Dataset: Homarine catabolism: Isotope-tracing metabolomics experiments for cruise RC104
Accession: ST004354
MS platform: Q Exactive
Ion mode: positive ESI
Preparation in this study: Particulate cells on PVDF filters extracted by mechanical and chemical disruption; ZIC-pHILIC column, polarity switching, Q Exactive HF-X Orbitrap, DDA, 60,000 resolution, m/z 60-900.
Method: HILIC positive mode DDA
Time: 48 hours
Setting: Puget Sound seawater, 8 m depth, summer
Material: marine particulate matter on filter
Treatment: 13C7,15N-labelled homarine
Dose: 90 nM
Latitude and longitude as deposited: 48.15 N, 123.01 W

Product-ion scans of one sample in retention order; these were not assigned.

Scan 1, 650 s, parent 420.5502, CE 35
57.0192 <19>
62.9380 <20>
88.0641 <25>
114.1182 <17>
116.1283 <17>
171.1377 <100>
226.8840 <29>
226.8972 <22>
340.0467 <24>

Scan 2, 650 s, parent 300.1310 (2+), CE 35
218.5090 <2>
231.1048 <2>
248.6116 <2>
252.1101 <2>
255.0971 <6>
256.1053 <7>
261.1156 <4>
268.1053 <2>
270.6248 <4>
277.1286 <2>
278.1002 <11>
285.1441 <3>
300.1311 <100>
333.1291 <3>

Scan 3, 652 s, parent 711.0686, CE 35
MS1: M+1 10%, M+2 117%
71.0377 <17>
88.0641 <39>
90.0612 <8>
124.0403 <6>
177.0434 <100>
179.0404 <64>
230.0467 <6>
283.0495 <56>
285.0466 <73>
287.0432 <14>
336.0526 <42>
338.0499 <77>
340.0469 <27>
391.0529 <11>

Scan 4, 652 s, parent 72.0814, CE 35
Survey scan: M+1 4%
55.0550 <12>
56.0502 <1>
57.0580 <4>
72.0814 <100>

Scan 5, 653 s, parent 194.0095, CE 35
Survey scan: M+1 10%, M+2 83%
58.0659 <21>
69.0956 <7>
70.0678 <5>
71.0736 <8>
72.0577 <7>
72.0814 <100>
119.0276 <6>
123.0111 <38>
135.0440 <79>
147.0801 <6>
149.0595 <6>
151.8532 <6>

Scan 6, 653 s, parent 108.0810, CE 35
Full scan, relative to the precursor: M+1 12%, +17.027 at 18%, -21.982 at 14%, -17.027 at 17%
70.0658 <3>
108.0810 <100>

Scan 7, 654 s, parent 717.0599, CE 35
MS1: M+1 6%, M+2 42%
71.0377 <15>
88.0641 <29>
90.0611 <23>
177.0434 <37>
179.0403 <100>
181.0374 <56>
283.0497 <9>
285.0464 <46>
287.0435 <71>
289.0407 <36>
338.0499 <30>
340.0468 <82>
342.0439 <56>
344.0413 <17>

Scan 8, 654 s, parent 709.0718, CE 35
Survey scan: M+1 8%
71.0377 <13>
88.0641 <34>
105.0904 <3>
177.0433 <100>
179.0404 <32>
194.0700 <4>
230.0464 <6>
232.0436 <5>
283.0494 <74>
285.0465 <43>
336.0526 <66>
338.0497 <59>
389.0557 <4>
391.0529 <3>

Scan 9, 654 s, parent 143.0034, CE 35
56.9242 <2>
60.9512 <17>
64.0728 <2>
72.0815 <2>
83.0609 <4>
96.9722 <2>
97.0764 <3>
100.1124 <3>
101.9776 <3>
102.0481 <1>
119.9878 <41>
125.0902 <1>
137.9982 <100>
143.0039 <7>

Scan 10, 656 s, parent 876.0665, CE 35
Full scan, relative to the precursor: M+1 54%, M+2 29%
88.0641 <23>
177.0435 <58>
179.0406 <97>
181.0377 <37>
285.0464 <66>
287.0431 <59>
336.0529 <23>
338.0500 <82>
340.0472 <100>
342.0437 <64>
393.0514 <39>
395.0452 <28>
446.0533 <27>
555.0557 <27>

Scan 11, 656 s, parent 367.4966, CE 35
55.9728 <72>
74.0657 <71>
212.9360 <76>
226.8690 <100>
270.9922 <80>

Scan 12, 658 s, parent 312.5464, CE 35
55.0374 <35>
91.0546 <100>
104.1075 <61>
149.0229 <47>
214.9983 <44>
220.9862 <44>
276.0895 <40>
295.0867 <55>
301.9772 <38>

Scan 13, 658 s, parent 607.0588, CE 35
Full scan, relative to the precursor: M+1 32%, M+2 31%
71.0376 <18>
88.0641 <44>
90.0611 <27>
177.0434 <66>
179.0403 <100>
181.0377 <28>
219.0615 <12>
283.0496 <14>
285.0466 <81>
287.0437 <49>
336.0524 <11>
338.0495 <55>
340.0467 <67>
342.0433 <19>

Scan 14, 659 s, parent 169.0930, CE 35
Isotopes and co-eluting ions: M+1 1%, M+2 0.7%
74.9315 <1>
75.0762 <4>
89.0424 <4>
104.0742 <100>
105.9961 <1>
122.0845 <66>
124.0064 <15>
136.0507 <2>
151.0826 <41>
169.0932 <45>

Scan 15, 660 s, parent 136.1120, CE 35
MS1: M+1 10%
121.0887 <2>
136.1120 <100>

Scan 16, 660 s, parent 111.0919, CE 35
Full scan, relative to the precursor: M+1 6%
70.0658 <15>
111.0919 <100>

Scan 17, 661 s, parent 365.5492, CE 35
65.9965 <74>
78.8841 <88>
185.1040 <100>
243.1908 <88>
261.8359 <80>
353.7155 <97>

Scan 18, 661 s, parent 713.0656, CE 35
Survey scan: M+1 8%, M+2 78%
71.0377 <17>
88.0641 <45>
90.0612 <13>
177.0434 <87>
179.0404 <100>
181.0373 <20>
232.0436 <9>
283.0497 <31>
285.0465 <84>
287.0437 <52>
336.0529 <23>
338.0498 <90>
340.0470 <69>
342.0437 <13>

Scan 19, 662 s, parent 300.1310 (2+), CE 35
245.1024 <2>
248.6116 <2>
253.1182 <2>
255.0971 <6>
256.1050 <7>
261.1153 <4>
268.1047 <2>
270.6243 <3>
277.1285 <2>
278.0999 <11>
278.6015 <3>
285.1440 <3>
300.1309 <100>
333.1288 <4>

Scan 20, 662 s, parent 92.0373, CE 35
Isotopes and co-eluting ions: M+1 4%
52.0190 <100>
55.0313 <7>
61.0421 <7>
65.0267 <17>
92.0373 <8>

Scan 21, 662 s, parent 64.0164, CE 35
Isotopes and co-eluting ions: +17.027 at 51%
55.3342 <78>
64.0188 <100>

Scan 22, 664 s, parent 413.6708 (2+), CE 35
164.0704 <7>
186.0996 <6>
209.0913 <7>
217.0971 <7>
230.1261 <6>
249.1228 <17>
274.1149 <6>
285.1443 <17>
333.1288 <100>
334.1318 <8>
404.6656 <64>
405.1667 <16>
413.6704 <94>
476.2023 <6>

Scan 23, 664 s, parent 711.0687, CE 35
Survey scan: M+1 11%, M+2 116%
71.0377 <21>
88.0641 <42>
90.0611 <11>
177.0434 <100>
179.0404 <76>
181.0376 <8>
232.0434 <6>
283.0496 <59>
285.0466 <79>
287.0435 <23>
336.0528 <43>
338.0498 <95>
340.0472 <38>
391.0530 <9>

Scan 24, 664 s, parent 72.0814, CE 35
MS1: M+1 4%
55.0550 <14>
57.0581 <4>
72.0814 <100>

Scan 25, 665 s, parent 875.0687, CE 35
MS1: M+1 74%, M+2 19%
177.0434 <48>
179.0402 <86>
214.8130 <100>
214.8261 <76>
285.0465 <48>
287.0433 <53>
338.0490 <98>
339.0476 <28>
340.0467 <94>
342.0436 <51>
392.0487 <34>
393.0500 <39>
447.0528 <26>
554.0562 <31>

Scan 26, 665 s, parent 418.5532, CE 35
88.0643 <69>
99.8519 <51>
226.8878 <52>
250.0096 <54>
264.1428 <58>
269.9190 <51>
285.0463 <100>
290.9246 <52>
340.0481 <67>
343.7279 <54>

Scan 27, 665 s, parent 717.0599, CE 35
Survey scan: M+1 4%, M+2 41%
71.0377 <14>
88.0641 <38>
90.0612 <25>
177.0434 <42>
179.0403 <100>
181.0375 <58>
283.0498 <10>
285.0465 <59>
287.0436 <90>
289.0405 <43>
338.0499 <30>
340.0470 <89>
342.0437 <71>
344.0407 <20>

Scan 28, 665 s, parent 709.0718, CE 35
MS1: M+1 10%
71.0377 <15>
88.0641 <37>
177.0434 <100>
179.0404 <27>
194.0700 <3>
230.0468 <6>
232.0441 <3>
283.0495 <69>
285.0464 <38>
336.0527 <66>
338.0498 <56>
389.0560 <3>
391.0534 <3>
444.0547 <3>

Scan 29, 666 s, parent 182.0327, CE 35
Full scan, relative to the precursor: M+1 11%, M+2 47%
58.9541 <7>
99.9711 <2>
99.9803 <8>
117.9906 <70>
136.0010 <100>
138.0220 <1>
141.0063 <12>
159.0170 <21>
182.0329 <2>

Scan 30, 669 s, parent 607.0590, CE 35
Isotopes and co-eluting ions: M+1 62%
71.0378 <23>
88.0641 <54>
90.0612 <20>
177.0434 <60>
179.0405 <100>
181.0375 <29>
216.0392 <15>
216.0519 <36>
283.0499 <18>
285.0467 <64>
287.0439 <50>
338.0498 <63>
340.0469 <72>
342.0449 <17>

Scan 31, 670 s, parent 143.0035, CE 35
60.9512 <17>
69.0823 <1>
72.0814 <2>
83.0686 <1>
97.0764 <2>
100.1125 <4>
101.9775 <3>
119.9878 <38>
137.9981 <100>
143.0036 <6>

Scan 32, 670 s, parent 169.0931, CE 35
74.9315 <3>
75.0762 <3>
89.0422 <3>
104.0741 <100>
122.0845 <66>
124.0064 <12>
133.9680 <1>
136.0506 <2>
151.0825 <40>
151.9789 <1>
169.0931 <43>

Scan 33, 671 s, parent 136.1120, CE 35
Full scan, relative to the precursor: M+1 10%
121.0888 <2>
136.1120 <100>

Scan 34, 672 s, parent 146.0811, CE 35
52.9981 <13>
68.9568 <17>
82.0657 <62>
86.0606 <27>
87.0446 <24>
100.0762 <46>
128.0706 <26>
146.0813 <100>

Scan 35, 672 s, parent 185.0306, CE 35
61.9518 <12>
72.0566 <5>
95.0494 <7>
104.0758 <4>
119.9878 <31>
120.9881 <57>
127.1373 <4>
137.9981 <66>
138.9986 <100>
144.0044 <16>
161.0142 <11>
162.0151 <32>
182.8574 <5>
185.0307 <8>

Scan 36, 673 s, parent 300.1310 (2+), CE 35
215.3232 <2>
248.6116 <2>
252.1093 <1>
255.0973 <6>
255.1152 <2>
256.1050 <7>
261.1153 <4>
270.6247 <3>
277.1286 <3>
278.1000 <13>
278.6016 <2>
285.1440 <2>
300.1310 <100>
333.1285 <3>

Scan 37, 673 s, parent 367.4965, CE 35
67.4838 <22>
75.2878 <25>
79.1580 <21>
86.1907 <22>
92.6742 <22>
106.5003 <22>
113.2131 <21>
120.1792 <21>
121.6295 <24>
123.0652 <25>
146.7058 <28>
185.4058 <22>
203.7955 <21>
218.7234 <100>

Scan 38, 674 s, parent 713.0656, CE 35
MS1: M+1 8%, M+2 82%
71.0377 <17>
88.0641 <51>
90.0612 <16>
177.0434 <100>
179.0403 <97>
181.0376 <18>
232.0433 <9>
283.0494 <38>
285.0465 <86>
287.0435 <47>
336.0527 <27>
338.0499 <91>
340.0471 <70>
342.0448 <14>

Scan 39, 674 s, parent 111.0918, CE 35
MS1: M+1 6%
70.0658 <16>
111.0919 <100>

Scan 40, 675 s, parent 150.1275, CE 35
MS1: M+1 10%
135.1040 <2>
150.1276 <100>

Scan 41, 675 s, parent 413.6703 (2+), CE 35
164.0702 <7>
189.1019 <8>
197.0921 <7>
217.0969 <10>
249.1231 <18>
255.0974 <6>
285.1442 <18>
333.1287 <96>
334.1315 <8>
404.6657 <54>
405.1672 <17>
413.6705 <100>
476.2027 <8>
494.2130 <6>

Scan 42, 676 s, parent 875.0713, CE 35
88.0641 <38>
177.0432 <44>
179.0405 <76>
193.8784 <35>
219.9825 <100>
271.2841 <32>
285.0452 <43>
287.0437 <52>
338.0498 <96>
340.0478 <85>
446.0546 <52>
448.0522 <38>
555.2407 <32>
627.8701 <33>

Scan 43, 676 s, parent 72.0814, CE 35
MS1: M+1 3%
55.0550 <14>
57.0580 <4>
72.0814 <100>

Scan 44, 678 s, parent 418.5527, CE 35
52.9118 <76>
108.9573 <75>
118.8936 <76>
332.2571 <87>
373.4242 <100>

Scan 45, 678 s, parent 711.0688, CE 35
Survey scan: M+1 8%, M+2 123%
71.0377 <16>
88.0641 <42>
90.0611 <7>
177.0433 <100>
179.0404 <70>
181.0373 <6>
232.0434 <7>
283.0496 <50>
285.0466 <78>
287.0433 <19>
336.0526 <48>
338.0497 <81>
340.0468 <31>
391.0526 <5>

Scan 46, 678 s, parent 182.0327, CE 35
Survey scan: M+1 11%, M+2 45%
58.9541 <8>
99.9710 <4>
99.9802 <10>
117.9905 <71>
118.0581 <4>
136.0009 <100>
141.0063 <14>
154.0105 <2>
159.0168 <20>
182.0325 <1>

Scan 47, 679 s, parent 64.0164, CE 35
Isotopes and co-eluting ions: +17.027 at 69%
51.1683 <46>
54.0738 <50>
55.8354 <46>
56.9600 <52>
58.8816 <52>
58.9804 <47>
60.0992 <45>
60.7553 <47>
64.0189 <100>

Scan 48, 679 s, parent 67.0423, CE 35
51.9480 <100>
55.4208 <90>

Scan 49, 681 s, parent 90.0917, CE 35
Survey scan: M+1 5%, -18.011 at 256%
55.0550 <43>
64.0553 <3>
72.0814 <29>
73.0654 <100>
90.0918 <47>

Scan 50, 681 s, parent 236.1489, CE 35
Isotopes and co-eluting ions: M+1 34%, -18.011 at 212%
58.0659 <5>
60.0814 <4>
75.0447 <3>
87.0445 <3>
100.1124 <6>
131.0163 <4>
136.0011 <8>
144.1020 <4>
159.0114 <4>
190.0337 <2>
212.9589 <3>
219.8046 <3>
228.9642 <3>
236.1492 <100>

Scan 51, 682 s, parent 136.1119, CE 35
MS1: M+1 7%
121.0888 <1>
136.1120 <100>

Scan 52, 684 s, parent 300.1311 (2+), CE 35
215.7498 <3>
252.1105 <2>
255.0976 <5>
256.1051 <5>
261.1156 <3>
263.1126 <2>
270.6252 <3>
277.1287 <2>
278.1000 <12>
278.6014 <2>
285.1443 <2>
292.6201 <2>
300.1312 <100>
333.1290 <4>

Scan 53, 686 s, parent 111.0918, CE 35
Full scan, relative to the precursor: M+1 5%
70.0658 <15>
111.0919 <100>

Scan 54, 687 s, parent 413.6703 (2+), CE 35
164.0704 <7>
217.0969 <9>
218.1048 <6>
218.4994 <12>
246.0969 <9>
249.1233 <18>
266.1075 <8>
285.1438 <20>
333.1288 <89>
334.1322 <10>
404.6653 <75>
405.1668 <23>
413.6707 <100>
476.2020 <8>

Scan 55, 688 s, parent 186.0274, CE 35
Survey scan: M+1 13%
62.9486 <6>
121.0167 <6>
121.9851 <47>
137.0709 <30>
139.9955 <100>
145.0010 <10>
145.0161 <7>
150.0786 <9>
155.0812 <7>
163.0114 <18>
163.0185 <4>
163.0267 <10>
170.1173 <11>
186.0275 <5>

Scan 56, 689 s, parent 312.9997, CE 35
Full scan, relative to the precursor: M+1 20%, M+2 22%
72.0464 <18>
91.0546 <100>
134.9988 <33>
149.0234 <28>
153.0093 <20>
158.0146 <75>
176.0254 <67>
181.0308 <18>
192.0652 <15>
199.0414 <41>
216.9550 <21>
219.7830 <15>
301.9952 <16>
308.0562 <28>

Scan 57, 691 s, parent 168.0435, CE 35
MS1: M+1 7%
84.0117 <6>
102.0223 <75>
120.0327 <62>
121.9934 <11>
122.0118 <25>
125.0381 <11>
140.0039 <14>
140.0221 <15>
143.0484 <10>
145.0095 <32>
145.0277 <100>
163.0199 <33>
163.0382 <38>
168.0435 <15>

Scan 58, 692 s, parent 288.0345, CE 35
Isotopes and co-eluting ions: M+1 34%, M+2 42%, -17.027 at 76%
63.9003 <3>
106.0864 <4>
120.1447 <3>
134.1178 <4>
203.7818 <3>
212.9762 <9>
223.9922 <10>
236.8722 <3>
242.0026 <100>
247.0080 <7>
255.0753 <3>
264.9854 <6>
265.0187 <72>
288.0349 <19>

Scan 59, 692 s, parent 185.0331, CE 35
102.9118 <17>
119.9879 <20>
120.0199 <13>
120.9886 <25>
137.9978 <50>
138.9933 <60>
138.9988 <59>
144.0199 <16>
156.0076 <15>
157.0043 <100>
162.0098 <20>
162.0299 <35>
162.0422 <12>
180.0201 <49>

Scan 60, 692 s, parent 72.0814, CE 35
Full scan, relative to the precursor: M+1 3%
55.0550 <19>
56.0503 <1>
57.0581 <6>
72.0814 <100>

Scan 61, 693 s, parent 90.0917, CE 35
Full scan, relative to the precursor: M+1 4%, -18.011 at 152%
51.9827 <2>
55.0550 <43>
72.0814 <31>
73.0654 <100>
90.0918 <45>

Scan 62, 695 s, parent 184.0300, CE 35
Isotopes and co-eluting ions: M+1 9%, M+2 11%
86.0969 <25>
110.0842 <5>
119.0190 <18>
119.9878 <46>
125.0000 <16>
136.9964 <8>
137.9980 <100>
143.0039 <11>
143.0188 <18>
155.0066 <9>
156.0076 <26>
161.0139 <30>
161.0294 <30>
179.0238 <13>

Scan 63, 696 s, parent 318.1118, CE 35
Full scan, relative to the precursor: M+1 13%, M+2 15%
213.9597 <31>
219.0174 <10>
230.0332 <13>
248.0436 <44>
254.0330 <24>
268.0485 <9>
270.0646 <19>
272.0432 <13>
272.0800 <15>
288.0739 <15>
290.0902 <72>
295.0956 <70>
313.1061 <100>
318.1114 <24>

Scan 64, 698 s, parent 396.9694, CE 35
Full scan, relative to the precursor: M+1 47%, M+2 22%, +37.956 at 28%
84.9750 <23>
159.8321 <27>
165.8720 <25>
181.9683 <23>
192.9892 <100>
210.9998 <66>
216.0052 <70>
234.0160 <54>
239.0208 <34>
265.1135 <26>
280.9003 <25>
289.1031 <23>
332.2671 <25>

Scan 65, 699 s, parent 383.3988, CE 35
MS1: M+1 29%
69.0237 <22>
108.9361 <22>
146.0633 <22>
179.8968 <23>
193.1329 <26>
221.0428 <71>
244.8699 <26>
248.9708 <24>
266.9569 <100>
290.9245 <29>
378.8629 <27>

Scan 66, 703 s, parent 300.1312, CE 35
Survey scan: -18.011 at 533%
72.0955 <7>
170.1153 <5>
221.2407 <15>
255.0981 <14>
268.9554 <14>
271.9644 <7>
276.9583 <8>
278.1003 <9>
294.9554 <10>
300.1311 <100>

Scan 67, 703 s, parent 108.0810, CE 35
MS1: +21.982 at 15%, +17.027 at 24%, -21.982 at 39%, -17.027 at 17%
54.9393 <1>
60.9764 <1>
78.9515 <1>
92.9109 <1>
94.9509 <1>
108.0810 <100>

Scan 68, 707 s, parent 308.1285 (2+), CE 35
214.9713 <10>
215.0753 <10>
262.0081 <6>
262.0872 <5>
263.0947 <2>
269.1128 <4>
276.1030 <6>
285.0254 <2>
285.1075 <2>
286.0972 <7>
300.6160 <3>
301.1381 <2>
308.1284 <100>
333.1279 <3>

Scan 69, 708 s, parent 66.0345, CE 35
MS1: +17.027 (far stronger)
57.7845 <3>
66.0345 <100>

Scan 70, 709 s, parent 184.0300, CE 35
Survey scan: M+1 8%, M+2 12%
110.0839 <6>
111.0555 <5>
117.0511 <6>
119.9878 <38>
123.0918 <5>
136.9964 <11>
137.9979 <100>
143.0036 <10>
155.0068 <14>
156.0077 <34>
161.0138 <30>
161.0408 <11>
179.0236 <23>
184.0297 <5>

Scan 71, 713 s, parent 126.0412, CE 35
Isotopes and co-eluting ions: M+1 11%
84.9275 <24>
101.0254 <31>
102.0223 <100>
103.0196 <19>
103.0254 <77>
119.0358 <38>
120.0327 <90>
120.9482 <15>
121.0152 <55>
121.0360 <58>

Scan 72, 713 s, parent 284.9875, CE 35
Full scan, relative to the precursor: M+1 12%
58.9928 <16>
59.0689 <17>
66.0241 <16>
75.9684 <16>
84.1045 <16>
173.9917 <28>
197.0919 <100>
226.1308 <47>
239.1032 <19>
241.0820 <47>
246.2451 <17>
270.1211 <40>

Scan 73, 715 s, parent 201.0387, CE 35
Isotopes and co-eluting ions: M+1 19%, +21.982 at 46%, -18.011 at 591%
136.9590 <37>
136.9962 <59>
154.9624 <30>
154.9694 <100>
155.0064 <59>
160.0122 <52>
172.9729 <49>
172.9968 <18>
176.0253 <17>
177.9780 <22>
178.0148 <19>
178.0227 <95>
195.9887 <51>
196.0125 <26>

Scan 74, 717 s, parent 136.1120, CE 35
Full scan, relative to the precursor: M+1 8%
121.0886 <2>
136.1120 <100>

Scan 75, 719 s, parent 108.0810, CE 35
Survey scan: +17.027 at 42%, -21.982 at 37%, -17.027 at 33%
82.1008 <1>
91.0580 <2>
108.0811 <100>

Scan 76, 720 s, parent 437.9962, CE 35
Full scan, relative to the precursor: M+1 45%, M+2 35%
69.0740 <62>
72.0403 <48>
158.9248 <46>
183.8049 <45>
184.8934 <40>
221.0343 <44>
222.1869 <71>
222.1976 <53>
229.9930 <44>
274.9593 <100>
290.2970 <40>
323.3053 <40>
366.0701 <40>
406.4860 <43>

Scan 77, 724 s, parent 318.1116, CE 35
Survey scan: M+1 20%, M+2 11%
219.0172 <8>
230.0330 <13>
248.0437 <41>
254.0326 <26>
261.9787 <8>
268.0487 <10>
270.0643 <21>
272.0432 <11>
272.0799 <21>
288.0743 <17>
290.0905 <83>
295.0958 <66>
313.1062 <100>
318.1114 <20>

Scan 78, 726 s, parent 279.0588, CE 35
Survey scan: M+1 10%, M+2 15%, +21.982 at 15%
57.0705 <2>
149.0234 <20>
182.0062 <49>
200.0167 <100>
201.0012 <3>
205.0210 <2>
223.0327 <14>
238.0324 <18>
250.9794 <12>
255.9783 <3>
256.0428 <16>
268.9890 <2>
273.9950 <2>
279.0589 <5>

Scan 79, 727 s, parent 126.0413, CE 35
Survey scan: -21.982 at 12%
72.0033 <13>
72.0831 <16>
84.9277 <22>
85.0515 <15>
101.0255 <28>
102.0222 <100>
103.0193 <13>
103.0257 <85>
109.0766 <17>
119.0361 <38>
120.0326 <64>
121.0152 <39>
121.0361 <52>
124.0411 <15>

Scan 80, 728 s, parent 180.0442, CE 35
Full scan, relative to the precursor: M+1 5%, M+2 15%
56.9655 <100>
90.0404 <6>
97.9917 <38>
100.0247 <25>
116.0021 <64>
118.0351 <16>
134.0124 <73>
134.9990 <5>
139.0178 <9>
152.0229 <14>
153.0094 <5>
157.0285 <9>
157.0457 <28>
175.0561 <17>

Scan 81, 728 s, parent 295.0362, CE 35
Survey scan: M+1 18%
172.9524 <62>
190.9627 <44>
197.9837 <66>
215.9942 <100>
228.9781 <26>
246.0309 <36>
249.0286 <41>
254.0099 <38>
264.0409 <44>
266.9576 <29>
267.0381 <54>
272.0203 <77>
290.0550 <25>
295.0370 <30>

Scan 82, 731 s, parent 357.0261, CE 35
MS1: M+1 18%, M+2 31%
214.1041 <100>
246.0312 <17>
264.0412 <42>
266.9775 <10>
269.0464 <9>
271.9312 <10>
271.9857 <8>
282.9784 <11>
287.0572 <13>
289.9945 <30>
300.9893 <14>
301.9759 <17>
311.0554 <11>
339.0511 <10>

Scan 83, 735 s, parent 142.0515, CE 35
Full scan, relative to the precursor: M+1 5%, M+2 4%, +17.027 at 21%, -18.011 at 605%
96.0529 <43>
101.0253 <25>
118.9914 <31>
119.0357 <40>
136.9964 <100>
137.0018 <55>

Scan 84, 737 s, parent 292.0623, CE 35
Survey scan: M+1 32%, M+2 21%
162.9932 <1>
189.0095 <2>
200.0252 <4>
202.0410 <6>
218.0357 <3>
219.0194 <3>
228.0196 <13>
246.0305 <78>
264.0411 <100>
266.0455 <2>
269.0134 <22>
269.0464 <38>
287.0568 <41>
292.0622 <7>

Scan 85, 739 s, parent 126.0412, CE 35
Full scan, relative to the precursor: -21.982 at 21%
57.0719 <15>
58.9278 <15>
84.9602 <17>
85.0511 <19>
93.0605 <16>
96.1275 <16>
101.0254 <54>
102.0221 <92>
103.0191 <21>
103.0255 <100>
119.0358 <33>
120.0325 <73>
121.0149 <64>
121.0357 <76>

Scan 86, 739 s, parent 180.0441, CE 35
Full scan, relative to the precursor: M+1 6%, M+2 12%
56.9655 <97>
90.0405 <12>
97.9917 <38>
100.0247 <26>
108.0509 <8>
116.0021 <75>
118.0351 <25>
134.0125 <100>
134.9990 <8>
139.0180 <7>
152.0231 <19>
157.0287 <12>
157.0457 <40>
175.0564 <23>

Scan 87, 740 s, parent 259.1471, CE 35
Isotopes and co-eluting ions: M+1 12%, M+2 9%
63.0269 <46>
109.0207 <11>
148.9998 <10>
151.0058 <100>
177.8926 <12>
192.0155 <11>
199.2273 <11>
206.8872 <14>
207.0363 <12>
212.9612 <12>
212.9760 <85>
217.1589 <19>
217.8357 <53>
235.9915 <52>

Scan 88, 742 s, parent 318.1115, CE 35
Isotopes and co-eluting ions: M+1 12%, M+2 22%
208.0635 <14>
219.0170 <12>
248.0435 <45>
254.0331 <27>
254.0696 <15>
270.0649 <20>
272.0435 <16>
272.0797 <35>
288.0751 <15>
290.0900 <80>
295.0956 <82>
300.0741 <30>
313.1062 <100>
318.1116 <24>

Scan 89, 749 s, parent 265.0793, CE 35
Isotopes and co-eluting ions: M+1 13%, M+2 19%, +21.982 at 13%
58.0658 <3>
60.0814 <4>
81.0339 <3>
104.1072 <7>
182.9906 <5>
201.0008 <4>
206.9517 <1>
210.9997 <2>
215.9716 <2>
216.0486 <2>
224.0529 <2>
242.0635 <100>
260.0741 <22>
265.0793 <16>

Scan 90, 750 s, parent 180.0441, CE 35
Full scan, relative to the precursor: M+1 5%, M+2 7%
56.9655 <100>
97.9917 <37>
100.0246 <9>
116.0021 <75>
118.0350 <8>
134.0124 <75>
134.9988 <7>
139.0179 <9>
152.0229 <17>
153.0093 <7>
157.0282 <10>
157.0458 <12>
158.0151 <4>
175.0564 <7>

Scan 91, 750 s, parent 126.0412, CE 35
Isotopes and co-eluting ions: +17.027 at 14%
71.9760 <13>
84.0118 <16>
84.9275 <15>
85.0513 <17>
101.0254 <43>
102.0222 <100>
103.0256 <77>
119.0358 <36>
120.0326 <44>
121.0152 <51>
121.0359 <69>
